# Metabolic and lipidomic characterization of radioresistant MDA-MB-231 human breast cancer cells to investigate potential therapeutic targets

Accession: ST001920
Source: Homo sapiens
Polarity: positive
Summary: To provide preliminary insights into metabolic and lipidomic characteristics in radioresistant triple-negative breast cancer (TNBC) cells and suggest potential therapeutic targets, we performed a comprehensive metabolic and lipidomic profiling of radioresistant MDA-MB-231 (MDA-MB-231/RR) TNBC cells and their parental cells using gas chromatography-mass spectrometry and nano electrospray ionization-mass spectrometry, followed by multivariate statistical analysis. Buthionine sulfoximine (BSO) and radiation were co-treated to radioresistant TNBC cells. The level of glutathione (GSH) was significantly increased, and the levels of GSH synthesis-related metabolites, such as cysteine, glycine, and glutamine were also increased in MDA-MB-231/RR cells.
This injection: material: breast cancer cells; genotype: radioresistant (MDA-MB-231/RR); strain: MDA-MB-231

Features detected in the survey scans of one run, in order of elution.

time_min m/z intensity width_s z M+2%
0.23 799.7 2.7e4 3 - -
0.23 504.6 2.6e4 5 - -
0.23 766.5 2.4e4 3 - -
0.23 1168.3 2.4e4 7 1 -
0.23 522.2 2.2e4 13 - -
0.24 789.7 3.8e4 5 - -
0.24 703.4 2.7e4 5 - -
0.24 792.3 2.2e4 3 - -
0.24 704.9 2.0e4 2 - -
0.24 1008.6 3.2e4 4 - -
0.24 686.2 2.4e4 10 - -
0.24 562.6 2.2e4 4 - -
0.24 896.4 3.3e4 7 - -
0.24 896.7 3.2e4 4 1 -
0.24 1168.6 2.0e4 3 - -
0.24 773.5 1.9e4 6 - -
0.24 813.1 1.9e4 4 - -
0.24 532.1 3.8e4 4 1 -
0.24 814.6 2.6e4 6 - -
0.24 792.4 2.4e4 7 - -
0.24 1043.9 2.2e4 7 - -
0.24 987.4 2.2e4 3 - -
0.24 599.0 2.1e4 4 - -
0.24 722.5 2.0e4 2 - -
0.24 600.8 2.0e4 8 - -
0.24 609.8 3.6e4 5 - -
0.24 775.1 3.4e4 1 - -
0.24 704.5 2.7e4 3 - -
0.24 757.9 2.7e4 4 - -
0.24 612.9 2.6e4 4 - -
0.24 579.6 2.6e4 5 - -
0.24 616.8 2.3e4 6 - -
0.24 777.0 2.0e4 2 - -
0.24 718.7 1.9e4 1 - -
0.25 584.7 3.6e4 2 - -
0.25 1014.6 3.6e4 4 - -
0.25 775.6 2.6e4 1 - -
0.25 684.9 2.6e4 8 - -
0.25 806.2 2.5e4 14 - -
0.25 625.4 2.2e4 4 - -
0.25 1169.5 2.2e4 4 - -
0.25 1040.4 2.2e4 2 - -
0.25 1020.8 2.0e4 1 - -
0.25 630.9 1.9e4 4 - -
0.25 834.9 3.1e4 4 - -
0.25 1071.1 2.1e4 2 - -
0.25 1014.0 3.9e4 2 - -
0.25 985.4 3.1e4 4 - -
0.25 834.4 3.1e4 5 - -
0.25 808.8 2.9e4 10 - -
0.25 684.1 2.8e4 6 - -
0.25 833.5 2.4e4 3 - -
0.25 706.6 2.1e4 2 - -
0.25 826.0 2.0e4 5 - -
0.25 590.7 1.9e4 6 - -
0.25 758.6 4.2e4 15 - -
0.25 799.6 3.1e4 4 - -
0.25 750.3 2.1e4 6 - -
0.25 533.3 2.0e4 4 - -
0.25 775.0 2.9e4 6 - -
0.25 1035.5 2.6e4 6 - -
0.25 795.3 2.6e4 6 - -
0.25 831.2 2.4e4 3 - -
0.25 576.0 2.3e4 4 - -
0.25 805.5 2.1e4 2 - -
0.25 1037.8 2.0e4 1 - -
0.25 797.3 2.0e4 1 - -
0.26 832.9 3.4e4 7 - -
0.26 583.0 2.2e4 5 - -
0.26 813.6 2.1e4 2 - -
0.26 504.7 2.1e4 1 - -
0.26 1015.5 2.0e4 4 - -
0.26 641.2 2.0e4 2 - -
0.26 734.5 4.1e4 6 - -
0.26 610.4 3.7e4 7 - -
0.26 821.2 3.1e4 7 - -
0.26 822.1 2.9e4 2 1 -
0.26 642.2 2.3e4 5 - -
0.26 623.3 2.2e4 2 - -
0.26 758.1 3.7e4 1 - -
0.26 895.5 3.7e4 8 - -
0.26 576.2 3.2e4 4 - -
0.26 1035.2 2.7e4 7 - -
0.26 794.5 2.3e4 7 - -
0.26 1058.5 2.1e4 1 - -
0.26 825.9 2.0e4 9 - -
0.26 623.1 2.0e4 4 - -
0.26 759.2 4.0e4 11 - -
0.26 563.5 3.1e4 2 - -
0.26 791.0 2.5e4 9 - -
0.26 522.8 2.4e4 2 - -
0.26 1055.3 2.0e4 4 - -
0.26 783.4 2.0e4 2 - -
0.26 844.0 1.9e4 2 - -
0.26 626.9 2.6e4 11 - -
0.26 833.4 2.3e4 1 - -
0.26 1032.7 2.2e4 3 - -
0.27 586.4 2.5e4 1 - -
0.27 578.6 4.0e4 4 - -
0.27 579.0 3.7e4 5 - -
0.27 810.5 3.4e4 4 - -
0.27 744.5 2.6e4 3 - -
0.27 778.3 2.1e4 6 - -
0.27 752.4 2.1e4 5 - -
0.27 772.6 2.7e4 6 - -
0.27 769.4 2.3e4 1 - -
0.27 596.3 2.2e4 1 1 -
0.27 796.3 2.1e4 1 - -
0.27 587.1 2.1e4 7 - -
0.27 984.2 2.0e4 9 - -
0.27 612.0 3.5e4 7 - -
0.27 790.2 3.4e4 5 - -
0.27 805.5 3.1e4 2 1 -
0.27 812.6 2.6e4 2 - -
0.27 748.4 2.5e4 6 - -
0.27 1042.1 2.4e4 5 1 -
0.27 640.3 2.3e4 4 - -
0.27 814.0 2.0e4 3 - -
0.27 986.4 2.9e4 4 - -
0.28 746.5 3.4e4 4 - -
0.28 824.4 2.3e4 5 - -
0.28 731.9 2.2e4 2 - -
0.28 895.9 3.8e4 10 - -
0.28 721.3 3.0e4 6 - -
0.28 611.5 2.5e4 5 - -
0.28 730.6 2.4e4 3 - -
0.28 671.1 2.3e4 6 - -
0.28 794.3 2.1e4 6 - -
0.28 733.5 3.7e4 5 - -
0.28 1034.2 2.4e4 1 - -
0.28 1016.6 2.0e4 1 - -
0.28 1069.9 2.0e4 1 1 -
0.28 625.0 2.5e4 10 - -
0.28 795.4 2.3e4 1 - -
0.28 1039.6 2.3e4 5 - -
0.28 821.5 2.2e4 3 - -
0.28 791.2 2.0e4 2 - -
0.29 762.5 4.1e4 5 - -
0.29 703.5 3.3e4 8 - -
0.29 896.1 3.3e4 7 - -
0.29 824.9 3.0e4 3 - -
0.29 984.9 2.3e4 3 - -
0.29 776.2 2.3e4 5 - -
0.29 766.3 2.1e4 6 - -
0.29 811.1 2.0e4 1 - -
0.29 718.5 3.0e4 12 - -
0.29 835.1 2.8e4 7 - -
0.29 811.4 2.5e4 8 - -
0.29 676.9 2.1e4 8 - -
0.29 639.4 2.1e4 5 - -
0.29 771.5 2.0e4 4 - -
0.29 1169.4 2.7e4 5 - -
0.29 768.7 2.6e4 1 - -
0.29 580.6 2.1e4 5 - -
0.29 746.2 2.0e4 1 - -
0.29 842.7 2.0e4 1 1 -
0.29 1041.7 1.9e4 2 - -
0.29 734.6 3.9e4 4 - -
0.29 1033.3 2.4e4 3 - -
0.29 1042.9 2.3e4 1 1 -
0.29 1035.7 2.6e4 3 - -
0.29 766.4 2.5e4 3 - -
0.29 793.3 2.4e4 5 - -
0.29 586.4 2.4e4 2 - -
0.29 590.9 2.3e4 10 - -
0.29 1157.2 2.2e4 2 - -
0.29 565.1 2.1e4 2 - -
0.30 610.8 4.0e4 17 - -
0.30 1033.9 2.4e4 7 - -
0.30 797.8 2.3e4 7 - -
0.30 1033.5 2.2e4 14 - -
0.30 817.0 4.1e4 4 - -
0.30 578.2 3.4e4 5 - -
0.30 776.5 2.7e4 2 - -
0.30 748.5 2.6e4 3 - -
0.30 608.0 2.5e4 7 - -
0.30 834.2 2.4e4 1 - -
0.30 706.4 2.2e4 3 - -
0.30 805.9 2.1e4 1 - -
0.30 745.4 2.0e4 1 - -
0.30 811.9 2.0e4 1 - -
0.30 628.9 2.0e4 1 - -
0.30 808.4 3.5e4 5 - -
0.30 850.5 2.9e4 1 - -
0.30 702.8 2.6e4 1 - -
0.30 774.1 2.4e4 8 - -
0.30 613.1 2.3e4 7 - -
0.30 831.2 2.0e4 3 - -
0.30 1015.2 1.9e4 2 - -
0.30 799.0 2.8e4 1 - -
0.31 1037.2 3.1e4 2 1 -
0.31 1037.5 2.5e4 4 - -
0.31 812.5 2.4e4 7 - -
0.31 617.0 2.1e4 8 - -
0.31 594.2 3.6e4 3 - -
0.31 1099.1 2.5e4 1 - -
0.31 777.4 2.2e4 7 - -
0.31 504.5 2.0e4 5 - -
0.31 592.8 3.5e4 14 - -
0.31 822.2 2.5e4 4 - -
